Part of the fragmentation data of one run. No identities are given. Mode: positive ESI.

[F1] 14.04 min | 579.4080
mz = [116.0659, 181.1250, 227.1023, 243.1111, 263.2103, 271.1840, 279.1505, 365.1885, 373.2747, 379.8439, 475.2944, 510.3362, 512.4085, 535.7983, 541.3527, 576.4635, 577.4144, 577.4611, 577.5184, 579.4058];
I = [11, 10, 11, 14, 10, 16, 18, 13, 10, 16, 10, 10, 15, 10, 9, 12, 14, 9, 9, 100];

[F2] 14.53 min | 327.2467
mz = [98.9668, 115.9757, 124.0972, 128.9693, 130.1549, 163.0827, 186.0996, 192.8827, 194.8894, 202.1599, 209.0028, 215.9001, 219.9181, 220.8803, 228.9048, 230.8789, 230.9001, 235.9011, 238.2584, 240.8890, 247.8932, 249.9160, 256.2746, 283.2409, 285.1712, 325.1560, 325.2364, 327.2477];
I = [11, 12, 13, 9, 15, 14, 12, 9, 10, 12, 12, 10, 11, 9, 9, 10, 9, 10, 9, 12, 9, 9, 9, 10, 10, 9, 9, 100];

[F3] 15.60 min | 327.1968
mz = [72.0817, 90.9693, 91.0471, 109.9914, 115.9561, 165.0585, 174.8471, 186.1983, 188.8521, 200.1807, 210.8581, 212.8569, 215.8661, 217.8678, 219.8636, 220.8447, 222.8504, 234.8742, 237.8689, 240.0812, 240.8540, 241.1295, 242.1429, 256.8661, 269.1135, 282.0009, 312.1457, 327.1969];
I = [9, 10, 9, 11, 11, 9, 9, 9, 9, 11, 11, 9, 18, 9, 9, 9, 9, 22, 9, 9, 11, 10, 12, 9, 9, 10, 10, 100];

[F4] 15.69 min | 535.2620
mz = [139.0225, 204.8044, 214.0486, 233.0521, 255.0270, 264.2415, 271.0858, 282.3167, 300.9836, 301.1732, 337.1364, 355.1252, 400.2057, 410.1237, 466.1744, 489.2540, 492.6892, 502.7773, 513.9630, 528.7350, 529.7776, 532.4986, 533.2620, 535.2624];
I = [8, 6, 9, 7, 5, 21, 5, 6, 5, 6, 7, 6, 6, 8, 5, 8, 5, 4, 6, 6, 5, 6, 6, 100];

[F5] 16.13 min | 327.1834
mz = [98.9497, 107.0718, 117.9430, 124.0400, 170.0017, 188.0454, 192.9862, 199.0245, 210.8775, 217.8557, 229.8268, 233.8610, 234.8620, 237.0573, 237.0970, 238.8724, 240.2352, 252.1255, 256.1145, 256.2004, 261.8528, 269.0515, 280.0608, 280.2305, 283.1628, 302.0159, 325.1661, 327.1843];
I = [7, 8, 7, 8, 5, 6, 6, 6, 8, 6, 6, 6, 7, 6, 9, 5, 7, 6, 6, 6, 6, 6, 6, 6, 6, 7, 10, 100];

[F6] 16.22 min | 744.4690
mz = [95.0762, 109.0894, 121.0891, 123.1043, 135.1030, 163.1325, 175.1311, 184.0539, 185.0569, 247.2159, 263.2066, 267.2392, 306.2433, 308.2625, 337.2385, 339.2513, 341.2698, 603.4639, 603.5556, 604.4686, 605.4744];
I = [4, 3, 5, 4, 5, 4, 3, 36, 5, 6, 8, 6, 4, 3, 7, 4, 4, 100, 6, 48, 16];

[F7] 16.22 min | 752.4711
mz = [95.0774, 97.0920, 119.0719, 121.0882, 123.1026, 129.0421, 131.0702, 133.0911, 135.1052, 146.9669, 171.0948, 185.1112, 203.1598, 247.1765, 287.2090, 294.2813, 307.2652, 361.2335, 361.2808, 362.2366, 389.2573, 392.2499, 393.2515, 466.2932, 573.4141, 612.4711, 697.3962, 707.4277];
I = [12, 12, 12, 14, 10, 11, 14, 10, 10, 17, 11, 11, 25, 10, 13, 18, 32, 100, 10, 57, 16, 71, 14, 10, 15, 13, 10, 10];

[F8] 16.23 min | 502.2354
mz = [95.0752, 97.0555, 119.0763, 120.9556, 123.1043, 128.0510, 129.0403, 133.0883, 149.1205, 151.0930, 157.0833, 159.0971, 161.1183, 162.1203, 163.1342, 163.9912, 171.0999, 197.0996, 203.1566, 242.1647, 269.1956, 330.2352, 359.2102, 361.2346, 362.2363, 363.1235, 363.2506, 395.0987];
I = [24, 16, 27, 27, 22, 17, 23, 37, 17, 19, 20, 20, 16, 20, 23, 31, 45, 16, 27, 17, 26, 22, 19, 100, 30, 16, 20, 17];

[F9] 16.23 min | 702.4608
mz = [109.0900, 111.1078, 121.0899, 135.1008, 137.1176, 149.1207, 163.1291, 178.1774, 265.2209, 266.2533, 279.2364, 282.2470, 292.2664, 306.2424, 313.2387, 314.2409, 337.2283, 339.2520, 339.3215, 340.2523, 341.2527, 364.2198, 365.2231, 390.2324, 438.2502, 561.4579, 562.4695, 570.2111];
I = [7, 6, 11, 17, 6, 6, 8, 5, 8, 5, 18, 5, 7, 5, 42, 7, 8, 100, 5, 21, 8, 20, 9, 12, 5, 14, 8, 5];

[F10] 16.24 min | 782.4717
mz = [146.9655, 184.0524, 265.2211, 467.1977, 577.4484, 578.4512, 599.4274, 600.4316, 601.4344, 723.4048, 724.4086, 725.4108, 780.4506, 782.4706];
I = [100, 21, 6, 4, 26, 14, 53, 22, 5, 50, 21, 6, 4, 63];

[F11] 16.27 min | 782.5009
mz = [146.9711, 184.0589, 239.2180, 265.2295, 467.2131, 577.4698, 578.4718, 599.4498, 600.4534, 601.4544, 723.4317, 724.4337, 725.4374, 782.4998];
I = [100, 16, 4, 4, 4, 30, 13, 47, 20, 3, 40, 21, 5, 57];

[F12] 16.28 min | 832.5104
mz = [109.0921, 124.9913, 146.9706, 184.0592, 185.0632, 203.1639, 341.2747, 342.2768, 469.2239, 489.1949, 506.3215, 627.4774, 628.4841, 649.4604, 650.4636, 651.4687, 652.4709, 652.5411, 745.4122, 746.4053, 773.4402, 774.4460, 775.4471, 776.5220, 832.5101];
I = [4, 4, 73, 41, 4, 5, 11, 3, 7, 6, 5, 18, 8, 100, 47, 10, 5, 6, 5, 4, 72, 24, 15, 6, 98];

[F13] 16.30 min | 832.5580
mz = [95.0825, 124.9993, 133.0980, 146.9792, 184.0697, 185.0726, 207.9948, 341.2959, 469.2583, 489.2232, 490.2314, 627.5152, 628.5180, 629.5244, 649.4967, 650.3197, 650.5013, 651.5036, 652.5819, 747.4651, 773.4883, 774.4904, 775.4958, 776.5667, 832.5577];
I = [3, 3, 5, 78, 73, 4, 6, 13, 4, 14, 3, 22, 12, 4, 100, 4, 45, 12, 12, 4, 65, 29, 8, 3, 78];

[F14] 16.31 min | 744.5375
mz = [95.0847, 123.1140, 124.9973, 135.1167, 184.0693, 185.0713, 265.2426, 267.2600, 306.2706, 308.2863, 341.3003, 603.5178, 604.5206, 605.5256];
I = [4, 5, 8, 3, 100, 11, 4, 3, 5, 3, 3, 54, 26, 9];

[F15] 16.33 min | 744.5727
mz = [111.1197, 135.1200, 184.0775, 185.0805, 265.2577, 306.2823, 603.5441, 604.5472, 605.5566];
I = [3, 3, 100, 7, 6, 3, 56, 21, 8];

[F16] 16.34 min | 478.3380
mz = [90.8608, 104.1106, 119.0913, 121.1085, 125.0004, 135.1261, 145.0659, 163.0188, 174.9426, 184.0777, 191.1820, 203.2141, 209.0214, 216.8732, 229.0322, 233.0628, 250.8647, 253.8316, 254.1453, 265.2546, 337.2797, 338.2876, 339.2953, 340.3047, 342.2238, 419.2605, 422.6689, 478.3358];
I = [15, 19, 14, 12, 35, 17, 13, 27, 14, 20, 13, 13, 13, 13, 13, 13, 16, 13, 20, 18, 24, 13, 57, 19, 14, 30, 12, 100];

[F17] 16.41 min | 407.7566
mz = [125.0010, 143.0004, 163.0170, 166.0655, 170.9968, 179.0501, 181.0240, 184.0748, 184.9855, 185.0127, 189.0088, 199.0278, 200.9965, 201.0205, 209.0855, 237.9894, 239.2415, 240.0992, 264.2702, 309.1484, 311.1633, 333.1524, 335.1666, 337.1815, 353.1800, 354.1901, 355.1933, 356.1982];
I = [75, 24, 100, 14, 24, 15, 22, 67, 20, 31, 14, 16, 15, 17, 13, 20, 13, 16, 16, 18, 22, 15, 50, 48, 23, 29, 59, 19];

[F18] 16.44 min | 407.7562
mz = [98.9860, 125.0001, 153.0211, 163.0165, 166.0654, 174.9903, 181.0273, 184.0734, 185.0112, 214.9418, 237.0566, 237.9951, 240.1004, 256.0041, 264.2707, 283.2600, 309.1534, 311.1696, 312.0297, 333.1549, 335.1675, 336.1769, 337.1835, 338.1896, 353.1779, 354.1914, 355.1937, 356.1974];
I = [21, 55, 16, 100, 23, 20, 25, 75, 26, 16, 16, 22, 24, 32, 16, 19, 17, 16, 18, 41, 65, 30, 86, 19, 51, 16, 83, 34];

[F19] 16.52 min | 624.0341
mz = [351.9604, 393.9709, 413.9754, 455.9870, 475.9924, 477.9893, 540.0057, 558.0156, 622.0288, 624.0335];
I = [3, 4, 4, 4, 5, 6, 17, 6, 100, 3];

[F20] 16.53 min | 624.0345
mz = [393.9705, 475.9936, 477.9886, 540.0049, 558.0175, 622.0286, 624.0331];
I = [3, 3, 5, 13, 5, 100, 4];

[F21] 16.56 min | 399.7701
mz = [113.9649, 115.9617, 125.0011, 125.9909, 133.9688, 137.0606, 149.9870, 204.8872, 204.9793, 229.9190, 234.9240, 247.9300, 248.9118, 274.8400, 295.1962, 295.9791, 313.2038, 321.2135, 331.2153, 331.9493, 332.2122, 338.2097, 339.2242, 340.2277, 355.9572, 357.2333, 373.9646, 397.9643];
I = [30, 100, 27, 27, 56, 27, 34, 22, 24, 50, 22, 51, 22, 25, 42, 32, 27, 78, 84, 34, 23, 28, 67, 36, 22, 36, 23, 27];

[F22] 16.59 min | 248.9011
mz = [75.9934, 104.8543, 111.1144, 114.9648, 115.9594, 117.9615, 117.9982, 118.9523, 124.0876, 131.9705, 133.9704, 134.9788, 141.9579, 143.8565, 146.0270, 148.0866, 156.8892, 164.8861, 167.0191, 169.0495, 185.9312, 186.1085, 186.9199, 190.8677, 192.9136, 203.9446, 208.8791, 227.9490];
I = [13, 11, 9, 11, 100, 10, 10, 10, 27, 10, 12, 11, 12, 11, 11, 20, 11, 11, 14, 10, 10, 10, 10, 11, 11, 11, 10, 10];

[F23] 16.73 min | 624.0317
mz = [393.9698, 413.9756, 455.9865, 475.9930, 477.9889, 540.0049, 558.0154, 622.0284, 624.0323];
I = [4, 4, 3, 4, 5, 15, 5, 100, 4];

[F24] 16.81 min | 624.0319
mz = [393.9697, 475.9923, 477.9886, 540.0062, 558.0156, 622.0287];
I = [3, 3, 4, 11, 4, 100];

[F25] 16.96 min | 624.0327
mz = [393.9698, 477.9886, 540.0046, 558.0137, 622.0284];
I = [4, 5, 12, 4, 100];

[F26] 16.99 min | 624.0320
mz = [393.9693, 475.9920, 477.9878, 540.0048, 558.0150, 622.0282, 624.0314];
I = [4, 3, 6, 16, 5, 100, 3];

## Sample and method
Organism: Homo sapiens
Acquired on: maXis
Preparation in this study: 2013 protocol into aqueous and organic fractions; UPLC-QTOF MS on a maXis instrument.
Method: organic extract, maXis
Material: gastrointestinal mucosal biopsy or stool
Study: Human dataset
Tags: Human, Gastrointestinal tract
